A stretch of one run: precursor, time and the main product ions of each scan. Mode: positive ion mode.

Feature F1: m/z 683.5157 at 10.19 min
123.0409 8
137.0567 17
179.0679 8
195.0998 8
244.1281 8
251.0891 16
262.1454 11
264.2664 12
269.0956 7
290.1414 10
291.1429 17
308.1461 100
309.1496 29
326.1584 9
364.2093 7
383.2076 8
519.3598 10
626.4388 9

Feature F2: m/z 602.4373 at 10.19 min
123.0412 8
123.1135 8
179.0711 12
197.0822 14
207.0611 9
209.0841 17
225.0744 10
227.0821 9
242.1168 10
265.1226 8
376.1666 9
378.1845 10
488.3003 35
489.2992 15
490.3111 41
491.3047 13
600.4260 40
602.4404 100

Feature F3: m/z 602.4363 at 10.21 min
181.0820 5
207.0600 6
209.0825 6
225.0739 5
227.0911 5
237.1109 3
251.1233 5
376.1786 4
378.1723 6
379.1883 4
488.2980 12
489.2921 5
490.3138 28
491.3178 7
493.2698 3
545.3748 3
600.4162 17
602.4349 100

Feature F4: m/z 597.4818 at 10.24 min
109.1026 10
156.0661 10
190.1212 16
192.1335 21
202.0681 15
217.0981 10
220.1015 14
236.1218 11
262.1055 25
263.1029 10
263.1230 9
264.1205 100
265.1254 26
279.1536 9
282.1319 25
338.1968 12
352.2486 10
488.2966 23

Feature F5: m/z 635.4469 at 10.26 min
121.1019 9
123.0441 8
124.0858 8
161.1309 8
195.0704 7
263.0998 8
305.1479 6
325.1572 9
329.1644 15
339.1796 6
364.1798 7
365.1534 7
409.2035 7
521.3166 9
522.3052 9
523.3310 15
633.4337 52
635.4517 100

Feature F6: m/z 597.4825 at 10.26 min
123.0416 10
150.0897 11
163.1067 17
190.1217 11
192.1381 46
193.1390 15
194.0865 9
209.0808 14
218.1110 9
220.0961 16
236.1292 13
237.1079 14
262.1063 13
264.1224 100
265.1215 21
282.1282 17
314.1974 9
488.2939 27

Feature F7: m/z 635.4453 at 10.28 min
97.0641 6
133.0988 8
137.0576 8
177.0845 8
181.0819 9
197.0773 8
203.1037 6
289.1686 7
293.1441 7
295.1517 11
311.0908 6
337.2438 6
521.3016 23
523.3210 13
589.4468 6
633.3243 7
633.4314 52
635.4504 100

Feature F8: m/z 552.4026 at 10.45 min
108.0884 8
123.0399 8
123.1162 6
139.0713 7
147.1199 6
148.0368 8
153.0516 6
166.0486 100
167.0483 14
193.0842 12
237.1053 8
251.1243 16
283.1097 8
293.1337 6
309.1691 6
323.1424 7
323.1812 7
550.6241 28

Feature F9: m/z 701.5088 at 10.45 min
133.0970 8
137.0550 15
181.0795 8
183.0624 16
209.0791 11
221.1109 9
238.1145 11
251.0815 7
253.1067 13
305.1369 9
311.1459 10
395.1986 10
397.1880 9
441.2047 15
505.3266 11
589.3734 20
699.4867 8
701.5098 100

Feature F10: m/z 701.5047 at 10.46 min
123.0408 8
123.0785 8
196.1026 11
197.0782 14
209.0752 13
249.1022 8
267.1217 10
293.1385 9
297.1307 9
330.1572 9
341.1612 10
381.1954 8
385.1879 8
431.2549 8
459.3217 11
590.3743 8
699.5392 11
701.5059 100

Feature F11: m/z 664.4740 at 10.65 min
173.1509 11
262.1406 12
267.1207 9
278.1339 15
306.1352 12
323.1508 9
324.1423 14
334.1976 11
380.2003 15
381.2208 12
396.2180 9
440.2216 26
492.3299 20
552.3493 40
553.3577 19
554.3504 9
662.4951 14
664.4718 100

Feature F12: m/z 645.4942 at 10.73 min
137.0614 4
177.0872 100
178.0904 11
193.1194 34
197.0797 4
211.0931 4
221.1106 5
239.0961 4
249.1461 6
255.1245 5
265.1775 17
266.1768 6
309.2002 30
337.2306 21
338.2215 4
353.2634 4
469.3454 14
643.5290 4

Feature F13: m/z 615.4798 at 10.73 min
137.0566 4
139.0683 4
177.0525 5
177.0878 100
178.0894 17
181.0819 4
183.0609 4
193.1186 30
221.1120 7
237.1461 5
255.1195 9
298.1396 4
309.1257 4
309.2049 11
329.1574 5
337.2310 17
469.3448 7
470.3440 4

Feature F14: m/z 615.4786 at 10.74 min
123.0409 4
137.0563 3
177.0877 100
178.0905 8
179.1034 5
183.0659 3
193.1197 44
194.1213 5
197.0786 6
209.1503 3
223.0588 6
255.1221 3
309.2024 12
325.2318 4
337.2326 21
338.2422 3
341.1547 3
469.3557 7

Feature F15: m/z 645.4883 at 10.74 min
177.0889 100
178.0874 11
179.0993 3
181.0856 5
193.1169 22
194.1128 3
195.1041 3
210.0844 3
237.1432 3
265.1754 23
266.1795 4
309.1997 16
310.1984 5
327.1463 4
337.2312 16
338.2330 4
397.2911 4
469.3509 7

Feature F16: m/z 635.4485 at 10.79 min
137.0536 3
165.0498 3
181.0831 5
195.0987 5
197.0752 4
259.1477 4
290.1568 3
307.1526 3
368.1359 3
391.2671 3
409.1883 6
411.1942 6
423.1862 3
490.3273 3
521.3074 11
523.3234 15
633.4330 36
635.4486 100

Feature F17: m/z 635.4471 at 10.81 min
109.0689 6
137.0588 7
141.0207 5
153.0551 6
195.0705 7
211.0887 7
251.1222 6
305.1759 9
329.1499 6
337.1642 6
353.2282 6
521.3108 18
522.3027 9
523.3251 15
524.3206 9
525.3317 8
633.4366 57
635.4430 100

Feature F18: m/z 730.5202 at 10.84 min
123.0423 13
137.0581 9
153.0517 11
181.0874 9
209.0735 7
210.0796 7
223.0867 9
237.0768 9
239.0871 11
267.1253 8
325.1563 8
339.1463 8
378.1464 7
401.1915 7
411.2169 7
619.3895 6
728.4929 13
730.5209 100

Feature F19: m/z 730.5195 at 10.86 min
123.0433 11
165.0504 13
181.0806 11
195.0993 8
197.0761 17
209.0747 8
210.0776 8
229.0810 8
237.0759 14
257.1006 8
339.1412 9
340.2103 8
341.2113 10
369.1808 12
411.1487 9
620.4134 9
728.5090 22
730.5161 100

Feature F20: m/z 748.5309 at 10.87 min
115.0745 8
121.1028 8
179.1116 13
197.0751 10
228.0809 10
235.1274 8
255.1110 10
295.1522 13
311.1400 11
321.1603 9
349.1587 9
365.1888 8
554.4094 10
555.4137 9
688.4990 21
689.5091 13
746.5906 8
748.5288 100

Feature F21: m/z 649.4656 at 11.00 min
190.1197 16
193.0843 9
213.0741 24
229.0684 9
245.1168 12
276.1544 11
286.1398 39
287.1404 9
304.1537 26
322.1649 9
350.1558 15
378.2201 9
406.2165 11
535.3123 12
536.3541 9
537.3348 24
647.4463 50
649.4617 100

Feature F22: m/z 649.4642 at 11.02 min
123.0424 7
190.1194 14
211.0578 8
213.0747 24
245.1167 9
286.1402 15
287.1431 6
304.1515 9
322.1662 7
350.1592 6
378.2193 6
406.2250 8
535.3232 14
536.3289 6
537.3397 26
589.4440 7
647.4475 37
649.4619 100

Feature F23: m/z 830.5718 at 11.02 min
117.0933 6
203.1288 6
209.0741 9
253.1019 6
291.1218 6
306.1685 7
311.2475 6
341.1456 8
352.1682 8
353.1824 6
413.1791 6
465.1949 8
503.2682 10
770.5467 11
771.5693 10
827.6533 7
828.5758 9
830.5657 100

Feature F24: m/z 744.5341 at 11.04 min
118.0851 11
121.0629 8
123.0400 9
181.0810 8
193.0853 9
197.0733 14
213.0725 8
253.1039 16
269.1343 9
308.1443 9
311.1291 8
329.1521 8
341.1666 8
367.1292 8
435.2084 10
632.4181 15
742.5326 22
744.5418 100

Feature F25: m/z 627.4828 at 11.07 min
123.0431 12
139.0727 18
151.0400 16
167.0736 17
177.0541 15
177.0899 32
179.1051 12
181.0857 19
185.0793 13
193.0479 26
193.1190 26
195.0642 34
209.0798 15
211.0574 13
213.0757 100
253.1082 16
311.1474 11
325.1639 12

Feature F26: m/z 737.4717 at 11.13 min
123.0409 2
137.0552 2
181.0838 1
211.0933 1
237.1063 2
306.1301 2
308.1465 11
309.1502 2
326.1589 3
329.1533 2
369.1859 2
381.1891 2
397.1816 1
438.2860 2
734.5314 2
735.4368 3
735.5135 3
737.4731 100

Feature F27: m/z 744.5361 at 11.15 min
123.0401 4
137.0530 2
195.1011 3
237.1061 2
244.1308 2
251.0872 3
253.1028 3
267.1212 3
290.1393 2
307.1488 4
308.1483 15
329.1555 2
572.3911 4
632.4123 4
684.5151 9
688.5073 2
742.5168 8
744.5338 100

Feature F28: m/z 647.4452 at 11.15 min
123.0396 13
137.0570 15
181.0851 9
193.0487 19
211.0593 56
213.0718 43
235.1317 8
250.1458 9
281.1327 10
349.1973 7
475.3060 22
476.3022 9
535.3257 27
536.3441 8
537.3326 15
587.4207 10
589.4435 19
647.4498 100

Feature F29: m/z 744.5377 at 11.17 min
123.0394 3
179.1057 2
251.0865 4
253.1017 2
269.1071 2
280.1505 2
290.1369 4
305.1642 3
308.1484 9
309.1566 3
326.1537 2
460.2650 2
572.3858 4
632.4005 4
684.5120 10
685.5151 3
742.5103 11
744.5311 100

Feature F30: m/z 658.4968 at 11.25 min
137.0599 8
193.0864 8
197.0773 15
237.1100 11
253.1061 6
255.1207 7
267.1204 10
315.1117 7
329.1538 9
357.1464 8
369.1748 7
383.1690 7
432.2317 8
544.3555 20
545.3711 9
546.3710 26
656.4842 45
658.4986 100

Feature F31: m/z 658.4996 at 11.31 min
209.0784 2
221.1118 2
225.0759 3
227.0889 3
291.1568 2
293.1640 2
320.1049 2
329.1492 2
341.1636 2
432.2324 8
434.2471 7
435.2500 2
544.3568 15
545.3628 6
546.3704 30
547.3748 10
656.4791 29
658.4966 100

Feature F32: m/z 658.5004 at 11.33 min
123.0398 2
181.0804 2
197.0796 1
209.0832 2
225.0741 2
280.2563 1
311.1428 2
416.2375 2
432.2332 2
434.2502 6
435.2583 2
544.3598 7
545.3637 2
546.3754 24
547.3798 8
548.3786 1
656.4849 14
658.5000 100

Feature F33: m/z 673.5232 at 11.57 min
165.0431 3
177.0882 100
178.0922 15
181.0824 4
193.1167 30
249.1459 4
253.1449 3
265.1780 37
311.1026 4
311.1541 5
337.2354 31
338.2416 13
409.2924 4
425.3265 5
497.3767 5
498.3839 3
498.4137 4
673.5142 3

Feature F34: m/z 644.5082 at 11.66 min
177.0865 100
178.0896 14
193.1154 32
194.0703 4
194.1136 8
209.1596 4
249.1397 3
317.1869 3
323.1884 4
337.2306 38
338.2378 10
353.2608 4
357.1543 3
409.2844 7
424.1869 4
497.3658 10
498.3780 4
589.4759 4

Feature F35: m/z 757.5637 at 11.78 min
181.0851 13
237.1094 12
253.0985 6
255.1161 6
299.0564 8
307.1527 14
311.1801 6
337.1658 8
341.1566 9
355.0680 7
369.1888 9
400.2109 6
413.0210 7
443.2207 6
540.3035 7
607.3579 6
755.6558 10
757.5628 100

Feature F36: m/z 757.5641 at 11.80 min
137.0521 5
179.0678 7
181.0864 7
197.0792 6
253.1065 5
253.1422 6
297.1316 4
299.0560 5
308.1394 5
311.1446 5
313.1216 6
345.1494 7
355.0757 10
385.1792 7
433.2327 4
437.2205 7
439.1889 5
757.5649 100

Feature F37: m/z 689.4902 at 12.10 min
111.0809 8
123.0402 11
137.0579 13
181.0851 12
234.1193 8
245.1150 8
251.1350 10
253.1064 22
267.1124 9
311.1423 18
329.1552 10
351.1724 10
385.1749 11
465.2489 10
499.2752 10
577.3636 22
579.3671 7
689.4956 100

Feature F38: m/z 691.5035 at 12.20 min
123.0416 8
165.0442 7
179.0676 6
181.0759 4
193.0797 9
205.1241 7
209.0707 5
223.1209 5
239.1202 4
275.1139 5
281.1272 5
323.1460 5
329.1438 6
341.1524 5
577.3540 8
579.3788 10
689.4829 49
691.4946 100

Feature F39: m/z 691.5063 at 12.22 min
123.0393 5
137.0568 8
153.0446 4
161.0910 4
169.1283 7
181.0771 4
183.0636 5
209.0783 8
235.1314 4
267.1201 5
323.1376 7
333.1989 5
347.2155 5
577.3734 6
578.3694 6
579.3860 16
689.4946 33
691.5074 100

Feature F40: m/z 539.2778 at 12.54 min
123.0452 4
137.0576 11
179.0648 7
181.0811 10
193.0829 14
195.0938 5
197.0732 4
221.1097 4
251.1207 10
252.2658 13
253.1068 6
264.2649 100
265.2685 12
279.1187 5
282.2753 16
291.1611 7
335.1783 4
539.2726 4

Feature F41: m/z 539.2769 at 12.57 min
177.0874 5
179.0711 6
181.0840 7
182.0869 4
193.0831 8
205.0782 6
223.0968 6
252.2626 14
264.2648 100
265.2698 15
279.1116 5
282.2741 18
283.1135 5
295.1207 5
295.1470 8
349.1627 5
409.2134 5
482.2356 5

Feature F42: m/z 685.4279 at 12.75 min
99.0437 5
165.0435 5
197.0731 9
207.0921 4
209.0747 6
213.0674 5
221.1093 9
235.1309 5
239.1190 5
255.1139 5
267.1219 6
295.1483 5
329.1498 5
354.1779 4
369.1466 6
383.2082 9
385.1837 5
685.4276 100

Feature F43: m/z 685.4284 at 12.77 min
123.0381 2
137.0553 1
177.0873 1
181.0820 2
193.0781 1
195.0992 2
247.0879 1
249.1009 1
251.1272 1
309.1641 1
311.1393 1
325.1578 2
381.1966 1
383.1911 1
411.1843 1
609.3813 1
683.5162 1
685.4271 100

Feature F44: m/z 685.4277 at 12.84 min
685.4300 100

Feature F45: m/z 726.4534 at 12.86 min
685.4279 100
686.4330 49
687.4336 13

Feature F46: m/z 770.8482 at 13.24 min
158.9633 10
177.1085 6
216.9176 6
226.9500 100
265.9620 6
269.1231 5
294.9309 7
362.9217 17
428.8262 7
430.9107 20
498.9067 7

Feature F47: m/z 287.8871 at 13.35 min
113.9643 16
128.8705 17
136.9534 11
144.8664 9
156.8696 20
172.8605 29
179.8820 10
180.8890 56
189.8715 10
190.8692 24
198.8954 51
200.8695 11
208.8827 18
214.8924 15
215.8991 33
224.9028 13
226.8916 100
242.2501 12

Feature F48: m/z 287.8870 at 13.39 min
127.8624 16
128.8706 10
136.9535 11
144.8638 22
154.8714 11
156.8661 10
172.8610 28
173.8616 10
180.8887 42
181.8916 9
190.8792 12
198.8973 44
208.8835 12
214.8942 21
215.8998 35
224.9009 10
226.8923 100
227.8891 11

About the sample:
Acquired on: maXis
Study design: Fecal sample LC-MS/MS data from patients with varying inflammatory bowel disease severity.
Run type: blank
Project: IBD Severity
Repository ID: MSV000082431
